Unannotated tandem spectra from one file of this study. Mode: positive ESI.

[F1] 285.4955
166.073: 4
133.086: 6
116.071: 6
102.128: 6
89.060: 14
84.045: 11
72.081: 100
57.071: 8
55.055: 7

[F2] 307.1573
116.071: 6
72.081: 100
70.066: 95
57.071: 8
55.055: 7

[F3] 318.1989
129.103: 20
120.082: 13
110.072: 14
89.060: 14
86.097: 100
84.960: 91
84.081: 70
84.045: 11
72.081: 99
70.066: 94

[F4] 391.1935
129.103: 20
89.060: 14
86.097: 100
84.081: 70
84.045: 11
74.061: 6
72.081: 99
70.066: 94
57.071: 8
55.055: 7

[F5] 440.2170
136.075: 6
120.082: 14
116.071: 6
84.960: 92
72.081: 100
70.066: 95
55.055: 7

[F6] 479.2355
116.071: 6
102.128: 6
72.081: 100
55.055: 7

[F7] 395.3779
229.906: 11
185.913: 6
155.902: 15
84.960: 100
84.081: 33
70.066: 7
68.983: 15
66.020: 6

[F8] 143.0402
129.103: 20
120.082: 13
110.072: 12
89.061: 12
86.097: 100
84.960: 81
84.081: 62
84.045: 10
72.081: 84
70.066: 86

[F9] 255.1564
152.059: 44
130.051: 100
122.066: 4
97.970: 12

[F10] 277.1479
133.086: 6
129.103: 21
120.082: 28
102.056: 12
86.097: 100
84.082: 62
84.045: 16
72.081: 49
70.066: 74
57.071: 5

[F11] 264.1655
129.103: 20
116.072: 5
86.097: 100
84.081: 62
84.045: 10
72.081: 84
70.066: 86
57.071: 6
55.055: 7

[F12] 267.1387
136.075: 6
116.072: 6
112.087: 4
87.100: 4
72.081: 100
55.055: 8

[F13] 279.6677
136.075: 6
116.071: 6
102.128: 5
72.081: 100
57.071: 7
55.055: 7

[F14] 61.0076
60.049: 100

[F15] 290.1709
129.103: 20
116.071: 6
86.097: 100
84.960: 90
84.081: 66
84.045: 10
72.081: 97
70.066: 92
55.055: 5

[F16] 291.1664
129.103: 20
120.082: 13
110.072: 12
89.061: 12
86.097: 100
84.960: 81
84.081: 62
84.045: 10
72.081: 84
70.066: 86

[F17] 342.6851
136.075: 6
116.071: 6
72.081: 100
55.055: 7

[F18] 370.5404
129.103: 20
120.082: 13
110.072: 12
89.061: 12
86.097: 100
84.960: 81
84.081: 62
84.045: 10
72.081: 84
70.066: 86

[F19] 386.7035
129.103: 21
120.082: 14
110.072: 13
89.061: 13
84.960: 93
84.081: 68
84.045: 10
72.081: 100
70.066: 95
57.071: 7

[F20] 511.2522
129.103: 23
120.082: 16
110.072: 14
89.061: 14
84.960: 95
84.081: 72
84.045: 12
72.081: 98
70.066: 100
55.055: 8

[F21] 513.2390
129.103: 20
120.082: 14
110.072: 13
89.061: 12
86.097: 100
84.960: 90
84.081: 66
84.045: 10
72.081: 97
70.066: 92

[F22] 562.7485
129.103: 20
120.082: 14
110.072: 13
89.061: 12
86.097: 100
84.960: 90
84.081: 66
84.045: 10
72.081: 97
70.066: 92

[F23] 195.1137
116.072: 4
86.097: 100
72.081: 72
70.066: 78
55.055: 6

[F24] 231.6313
136.076: 7
116.072: 6
72.081: 93
70.066: 100
57.071: 7
55.055: 7

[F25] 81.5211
57.071: 100

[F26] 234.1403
136.076: 7
116.072: 6
84.960: 100
72.081: 99
55.055: 8

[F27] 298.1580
283.264: 4
133.086: 22
121.078: 8
120.082: 100
102.055: 39

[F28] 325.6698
129.103: 18
120.082: 12
110.072: 11
89.061: 11
86.097: 100
84.960: 73
84.081: 61
84.045: 9
72.081: 72
70.066: 78

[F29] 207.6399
129.103: 18
110.072: 11
89.060: 10
86.097: 100
84.960: 71
84.081: 59
74.061: 5
70.066: 73

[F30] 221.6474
136.076: 5
89.060: 10
86.097: 100
84.081: 59
74.061: 5
70.066: 73

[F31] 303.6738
136.076: 5
116.072: 4
86.097: 100
84.960: 71
70.066: 75

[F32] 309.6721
129.103: 18
110.072: 10
89.061: 11
86.097: 100
84.960: 71
84.081: 59
74.061: 6
72.081: 64
70.066: 75
57.071: 5

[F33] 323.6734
136.076: 5
116.072: 4
89.061: 11
86.097: 100
84.960: 71
84.081: 59
74.061: 6
72.081: 64
70.066: 75
57.071: 5

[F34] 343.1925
129.103: 18
102.056: 5
86.097: 100
84.081: 59
84.045: 9
72.081: 60
70.066: 73

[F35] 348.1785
136.076: 5
116.072: 4
89.061: 11
86.097: 100
84.081: 59
74.061: 6
72.081: 64
70.066: 75

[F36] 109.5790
97.970: 100
58.067: 7

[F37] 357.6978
136.076: 5
129.103: 18
89.060: 10
86.097: 100
84.960: 71
84.081: 59
74.061: 5
70.066: 73
57.071: 6

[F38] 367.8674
129.103: 18
120.082: 11
110.072: 10
89.061: 11
86.097: 100
84.960: 71
84.081: 59
84.045: 9
72.081: 64
70.066: 75

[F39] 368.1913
129.103: 18
102.056: 5
86.097: 100
84.081: 59
84.045: 11
74.061: 5
72.081: 60
70.066: 73
69.071: 5
57.071: 6

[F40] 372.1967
136.076: 5
116.072: 4
89.061: 11
86.097: 100
74.061: 6
72.081: 64
70.066: 75
57.071: 5

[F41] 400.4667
129.103: 18
110.072: 11
89.060: 10
86.097: 100
84.960: 71
84.081: 59
84.045: 9
74.061: 5
70.066: 73
57.071: 6

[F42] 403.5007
136.076: 5
129.103: 18
89.060: 10
86.097: 100
84.960: 71
84.081: 59
74.061: 5
72.081: 60
70.066: 73
57.071: 6

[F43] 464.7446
136.076: 6
116.072: 5
89.060: 14
87.100: 4
84.081: 81
74.061: 7
72.081: 83
70.066: 100
57.071: 8

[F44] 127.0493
110.072: 11
89.061: 10
86.097: 100
84.960: 65
84.081: 58
84.045: 9
74.061: 6
72.081: 55
70.066: 72
57.070: 5

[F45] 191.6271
129.103: 18
110.072: 11
102.056: 6
89.061: 10
86.097: 100
84.960: 65
84.081: 58
84.045: 9
72.081: 55
70.066: 72

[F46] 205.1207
129.103: 18
110.072: 11
89.061: 10
86.097: 100
84.960: 65
84.081: 58
74.061: 6
72.081: 55
70.066: 72
57.070: 5

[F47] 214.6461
129.103: 18
120.082: 8
110.072: 11
89.061: 10
86.097: 100
84.960: 65
84.081: 58
84.045: 9
72.081: 55
70.066: 72

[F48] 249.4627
136.076: 4
89.061: 10
86.097: 100
84.081: 58
74.061: 6
72.081: 55
70.066: 72
57.070: 5

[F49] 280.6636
136.076: 4
110.072: 11
89.061: 10
86.097: 100
84.081: 58
74.061: 6
72.081: 55
70.066: 72
57.070: 5

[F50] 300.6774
136.076: 4
89.061: 10
86.097: 100
84.960: 65
84.081: 58
84.045: 9
74.061: 6
72.081: 55
70.066: 72
57.070: 5

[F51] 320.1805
129.103: 18
110.072: 11
89.061: 10
86.097: 100
84.960: 65
84.081: 58
74.061: 6
70.066: 72

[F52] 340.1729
136.076: 4
89.061: 10
86.097: 100
84.960: 65
84.081: 58
74.061: 6
72.081: 55
70.066: 72
57.070: 5

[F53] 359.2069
129.103: 18
89.061: 10
86.097: 100
84.960: 65
84.081: 58
84.045: 11
72.081: 55
70.066: 72
57.070: 5

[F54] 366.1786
129.103: 18
110.072: 11
89.061: 10
86.097: 100
84.960: 65
84.081: 58
84.045: 11
74.061: 6
72.081: 55
70.066: 72

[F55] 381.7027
129.103: 18
110.072: 11
89.061: 10
86.097: 100
84.081: 58
74.061: 6
70.066: 72

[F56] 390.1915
136.076: 4
110.072: 11
89.061: 10
86.097: 100
84.081: 58
74.061: 6
72.081: 55
70.066: 72
57.070: 5

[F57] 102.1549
97.970: 10
89.061: 9
84.960: 100
57.071: 5

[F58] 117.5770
110.072: 11
84.081: 100
70.066: 21

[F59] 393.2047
136.076: 4
110.072: 11
89.061: 10
86.097: 100
84.081: 58
84.045: 11
74.061: 6
72.081: 55
70.066: 72
57.070: 5

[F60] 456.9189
129.103: 18
110.072: 11
89.061: 10
86.097: 100
84.960: 65
84.081: 58
74.061: 6
72.081: 55
70.066: 72
57.070: 5

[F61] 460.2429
89.061: 10
86.097: 100
84.045: 68
72.081: 55
70.030: 74
57.070: 5

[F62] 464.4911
129.103: 18
120.082: 8
110.072: 11
89.061: 10
86.097: 100
84.960: 65
84.081: 58
84.045: 9
72.081: 55
70.066: 72

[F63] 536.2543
136.076: 4
110.072: 11
89.061: 10
86.097: 100
84.081: 58
74.061: 6
72.081: 55
70.066: 72
57.070: 5

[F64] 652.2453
129.103: 18
110.072: 11
89.061: 10
86.097: 100
84.960: 65
84.081: 58
74.061: 6
72.081: 55
70.066: 72
57.070: 5

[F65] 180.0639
102.056: 8
89.061: 11
86.097: 100
84.960: 63
84.081: 58
74.061: 6
70.066: 72

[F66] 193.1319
129.103: 18
110.072: 13
102.056: 8
89.061: 11
86.097: 100
84.960: 63
84.081: 58
84.045: 10
74.061: 6
70.066: 72

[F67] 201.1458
129.103: 18
110.072: 13
102.056: 8
89.061: 11
86.097: 100
84.960: 63
84.081: 58
84.045: 10
74.061: 6
70.066: 72

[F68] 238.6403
102.056: 8
89.061: 11
86.097: 100
84.081: 58
84.045: 9
74.061: 6
70.066: 72

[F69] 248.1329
129.103: 18
110.072: 13
89.061: 11
86.097: 100
84.960: 63
84.081: 58
84.045: 9
74.061: 6
72.081: 53
70.066: 72

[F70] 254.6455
129.103: 18
110.072: 13
102.056: 8
89.061: 11
86.097: 100
84.960: 63
84.081: 58
84.045: 10
74.061: 6
70.066: 72

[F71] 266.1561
133.086: 5
129.103: 18
102.056: 8
86.097: 100
84.081: 58
84.045: 10
74.061: 6
72.081: 53
70.066: 72
57.071: 5

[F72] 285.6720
110.072: 13
89.061: 11
86.097: 100
84.081: 58
84.045: 9
74.061: 6
70.066: 72

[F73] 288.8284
129.103: 18
110.072: 13
89.061: 11
86.097: 100
84.960: 63
84.081: 58
84.045: 10
74.061: 6
72.081: 53
70.066: 72

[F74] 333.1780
136.076: 4
129.103: 18
110.072: 13
89.061: 11
86.097: 100
84.960: 63
84.081: 58
84.045: 9
74.061: 6
70.066: 72

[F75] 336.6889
129.103: 18
110.072: 13
102.056: 8
89.061: 11
86.097: 100
84.081: 58
84.045: 10
74.061: 6
70.066: 72

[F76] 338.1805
129.103: 18
89.061: 11
86.097: 100
84.960: 63
84.081: 58
84.045: 9
74.061: 6
72.081: 53
70.066: 72
57.071: 5

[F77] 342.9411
133.086: 5
129.103: 18
110.072: 13
89.061: 11
86.097: 100
84.960: 63
84.081: 58
74.061: 6
70.066: 72
57.071: 5

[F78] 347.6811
133.086: 5
129.103: 18
110.072: 13
102.056: 8
89.061: 11
86.097: 100
84.081: 58
84.045: 10
74.061: 6
70.066: 72

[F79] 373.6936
129.103: 18
110.072: 13
102.056: 8
89.061: 11
86.097: 100
84.960: 63
84.081: 58
84.045: 10
74.061: 6
70.066: 72

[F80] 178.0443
129.103: 20
120.082: 12
110.072: 14
89.061: 11
86.097: 100
84.961: 68
84.081: 61
84.045: 11
72.081: 52
70.066: 72

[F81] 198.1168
129.103: 20
110.072: 14
102.056: 10
89.061: 11
86.097: 100
84.961: 68
84.081: 61
84.045: 13
72.081: 52
70.066: 72

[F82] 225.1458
129.103: 21
110.072: 14
102.056: 12
89.060: 10
86.097: 100
84.961: 70
84.082: 62
84.045: 13
74.061: 6
70.066: 74

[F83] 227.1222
110.072: 14
102.056: 10
89.061: 11
86.097: 100
84.961: 68
84.081: 61
84.045: 11
74.061: 6
70.066: 72
57.071: 5

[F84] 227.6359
133.086: 6
129.103: 21
110.072: 14
102.056: 12
89.060: 10
86.097: 100
84.961: 70
84.082: 62
84.045: 13
70.066: 74

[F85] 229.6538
129.103: 28
102.056: 16
84.082: 83
72.081: 66
70.066: 100

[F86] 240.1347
129.103: 20
110.072: 14
102.056: 10
89.061: 11
86.097: 100
84.961: 68
84.081: 61
84.045: 13
74.061: 6
70.066: 72

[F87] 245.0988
129.103: 21
110.072: 14
102.056: 12
89.060: 10
86.097: 100
84.961: 70
84.082: 62
84.045: 13
72.081: 49
70.066: 74

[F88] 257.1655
166.087: 15
133.086: 21
132.082: 5
129.103: 74
121.082: 7
120.082: 100
110.072: 49
103.055: 41
77.040: 6
60.047: 8

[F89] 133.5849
129.103: 6
110.072: 11
84.081: 100
70.066: 21

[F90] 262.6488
129.103: 20
110.072: 14
102.056: 10
89.061: 11
86.097: 100
84.961: 68
84.081: 61
84.045: 11
74.061: 6
70.066: 72

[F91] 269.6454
133.086: 6
129.103: 21
110.072: 14
102.056: 12
89.060: 10
86.097: 100
84.961: 70
84.082: 62
84.045: 13
70.066: 74

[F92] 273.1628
129.103: 20
102.056: 10
89.061: 11
86.097: 100
84.961: 68
84.081: 61
84.045: 13
74.061: 6
72.081: 52
70.066: 72

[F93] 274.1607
129.103: 20
89.061: 11
86.097: 100
84.961: 68
84.081: 61
84.045: 13
74.061: 6
72.081: 52
70.066: 72

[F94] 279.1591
102.056: 10
89.061: 11
86.097: 100
84.081: 61
84.045: 11
74.061: 6
72.081: 52
70.066: 72
57.071: 5

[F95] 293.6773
136.076: 7
116.072: 6
112.086: 5
102.129: 4
72.081: 100
57.071: 10

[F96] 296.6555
129.103: 20
110.072: 14
89.061: 11
86.097: 100
84.961: 68
84.081: 61
74.061: 6
72.081: 52
70.066: 72
57.071: 5

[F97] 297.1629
129.103: 21
110.072: 14
102.056: 12
89.060: 10
86.097: 100
84.961: 70
84.082: 62
84.045: 16
72.081: 49
70.066: 74

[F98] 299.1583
133.086: 5
129.103: 20
120.082: 12
102.056: 12
86.097: 100
84.961: 68
84.081: 61
84.045: 13
70.066: 72

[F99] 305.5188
129.103: 20
110.072: 14
102.056: 10
89.061: 11
86.097: 100
84.961: 68
84.081: 61
84.045: 13
72.081: 52
70.066: 72

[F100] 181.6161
155.902: 15
110.072: 5
84.960: 100
84.081: 50
70.066: 10
